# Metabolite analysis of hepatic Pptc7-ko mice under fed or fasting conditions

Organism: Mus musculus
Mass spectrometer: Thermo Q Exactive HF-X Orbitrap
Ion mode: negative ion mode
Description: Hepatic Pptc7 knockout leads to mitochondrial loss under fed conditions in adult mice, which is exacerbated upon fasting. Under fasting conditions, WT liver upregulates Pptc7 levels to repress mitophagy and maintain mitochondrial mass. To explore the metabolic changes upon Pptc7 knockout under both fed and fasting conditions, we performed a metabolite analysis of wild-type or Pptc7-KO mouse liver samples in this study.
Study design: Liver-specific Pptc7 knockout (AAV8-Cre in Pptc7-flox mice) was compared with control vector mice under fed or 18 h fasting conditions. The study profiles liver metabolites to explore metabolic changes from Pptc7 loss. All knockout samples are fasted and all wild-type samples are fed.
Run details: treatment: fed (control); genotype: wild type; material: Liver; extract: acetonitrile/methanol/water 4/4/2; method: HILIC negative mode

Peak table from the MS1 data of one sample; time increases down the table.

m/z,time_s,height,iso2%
84.950,549,1.5e6,-
116.034,550,1.2e6,-
141.123,551,9.2e5,-
90.027,552,1.5e6,-
140.908,553,1.3e6,-
99.008,553,1.0e6,-
239.096,553,8.8e5,-
214.828,553,8.6e5,-
88.969,553,8.0e5,-
178.900,553,7.6e5,-
241.808,553,6.3e5,-
215.234,553,6.1e5,-
112.946,553,5.9e5,-
179.208,553,5.8e5,-
89.077,553,5.3e5,-
204.087,553,2.3e6,-
274.061,553,1.6e6,-
125.023,553,1.5e6,-
198.074,553,1.5e6,-
255.072,553,1.2e6,-
258.083,553,9.9e5,-
350.089,553,5.2e5,-
187.108,553,4.8e5,-
176.092,554,3.2e6,-
75.008,554,1.7e6,-
367.105,555,3.5e6,3
269.088,555,2.1e6,-
166.017,555,8.5e5,-
366.109,555,7.7e5,-
326.109,555,6.8e5,-
240.080,556,3.4e6,-
90.027,556,1.5e6,-
401.075,556,8.1e5,-
98.024,556,6.1e5,-
74.024,556,4.8e5,-
94.980,556,1.8e6,-
152.995,556,1.3e6,-
83.013,556,1.3e6,-
72.016,556,9.3e5,-
165.033,556,9.2e5,-
